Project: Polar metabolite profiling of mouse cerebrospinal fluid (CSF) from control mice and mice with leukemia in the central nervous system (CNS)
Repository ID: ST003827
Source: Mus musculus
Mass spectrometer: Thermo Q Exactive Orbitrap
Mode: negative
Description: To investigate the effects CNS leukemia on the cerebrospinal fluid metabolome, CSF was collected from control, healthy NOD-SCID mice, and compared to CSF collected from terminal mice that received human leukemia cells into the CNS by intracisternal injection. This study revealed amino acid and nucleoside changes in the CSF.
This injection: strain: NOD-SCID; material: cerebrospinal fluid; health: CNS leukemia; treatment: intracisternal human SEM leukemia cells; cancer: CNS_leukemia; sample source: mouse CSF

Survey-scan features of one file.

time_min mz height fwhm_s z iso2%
10.97 392.016 4.3e7 8 - -
10.97 106.996 1.5e7 14 - -
10.97 306.986 8.7e6 3 1 14
10.97 88.988 7.9e6 10 - -
10.97 217.035 7.8e6 17 1 -
11.05 147.030 1.6e7 6 - -
11.08 311.062 1.1e7 15 1 3
11.08 135.035 8.9e6 11 - -
11.10 135.030 1.3e9 22 1 1
11.10 207.015 3.2e8 19 1 2
11.13 415.037 1.7e7 21 1 4
11.15 379.033 1.0e7 35 1 -
11.18 128.035 1.2e7 72 - -
11.18 135.036 8.1e6 14 - -
11.18 135.025 7.8e6 14 - -
11.20 423.023 5.1e8 29 1 4
11.21 422.027 1.2e8 29 - -
11.21 129.019 2.3e7 17 - -
11.21 273.025 1.3e7 17 1 -
11.21 89.024 8.9e6 14 - -
11.26 106.996 1.6e7 14 - -
11.34 163.025 3.2e7 8 - -
11.34 89.024 8.9e6 159 - -
11.34 351.038 6.3e6 41 - -
11.37 117.019 6.6e6 10 - -
11.39 394.966 5.8e8 3 1 8
11.39 306.986 5.9e7 3 1 9
11.39 257.982 3.2e7 3 - -
11.39 602.988 1.4e7 5 1 10
11.39 259.985 9.2e6 5 - -
11.39 350.976 6.2e6 3 - -
11.40 136.033 2.6e7 6 - -
11.40 120.067 9.0e6 14 - -
11.45 88.988 1.3e7 6 - -
11.48 123.999 8.9e6 154 - -
11.50 94.981 1.0e7 21 - -
11.56 335.007 9.5e7 11 1 3
11.56 334.011 2.2e7 12 - -
11.57 394.966 1.2e8 6 1 8
11.57 306.986 1.2e7 6 1 8
11.57 257.982 8.9e6 3 - -
11.60 246.990 1.9e7 9 1 -
11.61 118.999 1.1e8 14 - -
11.66 394.966 6.8e7 4 1 9
11.66 306.986 7.1e6 3 1 -
11.69 106.996 2.1e7 32 - -
11.69 88.988 1.7e7 11 - -
11.69 123.999 1.0e7 24 - -
11.69 120.067 8.9e6 6 - -
11.72 394.966 6.8e7 3 1 -
11.72 337.022 8.1e6 9 1 2
11.73 425.039 4.3e7 8 1 -
11.74 165.041 1.6e8 6 - -
11.74 424.042 1.2e7 8 - -
11.77 209.030 1.1e8 13 1 2
11.77 427.054 5.3e7 8 1 4
11.77 426.058 1.3e7 8 - -
11.79 394.966 1.8e8 3 1 8
11.79 147.030 1.9e7 92 - -
11.79 306.986 1.8e7 3 1 8
11.79 257.982 8.7e6 3 - -
11.79 166.044 8.3e6 13 1 -
11.82 279.036 6.9e6 10 1 3
11.84 307.012 8.8e7 12 1 3
11.84 306.016 2.2e7 12 - -
11.84 304.996 1.3e7 13 1 -
11.85 88.988 3.9e8 10 - -
11.87 322.972 6.5e6 10 - -
11.90 220.940 9.2e7 14 1 3
11.90 298.917 3.8e7 12 - -
11.90 148.955 1.8e7 14 1 3
11.90 118.999 1.3e7 13 - -
11.93 394.966 6.3e7 3 1 8
11.93 89.991 8.4e6 18 - -
11.93 306.986 6.3e6 3 1 12
11.98 88.988 3.9e8 13 - -
11.98 123.999 7.8e6 6 - -
12.03 138.971 2.3e7 6 - -
12.03 94.981 9.3e6 13 - -
12.09 88.988 1.5e8 6 - -
12.09 96.960 2.9e7 5 - -
12.11 394.966 2.3e8 3 1 11
12.11 306.986 2.9e7 3 1 9
12.11 257.982 2.0e7 4 - -
12.11 492.933 8.3e6 3 1 -
12.12 235.010 3.5e7 12 1 2
12.14 194.928 2.9e7 11 - -
12.14 232.046 1.3e7 14 1 -
12.22 191.020 1.3e8 14 1 1
12.22 135.030 8.8e7 32 - -
12.22 111.009 1.1e7 13 - -
12.25 173.009 2.0e7 13 1 -
12.27 394.966 1.4e8 5 1 9
12.27 306.986 1.4e7 5 1 9
12.28 129.019 2.6e7 85 - -
12.36 94.981 1.1e7 19 - -
12.38 207.015 9.3e6 14 1 -
12.41 120.067 8.4e6 18 - -
12.44 153.997 1.2e8 117 - -
12.44 248.041 2.7e7 12 1 2
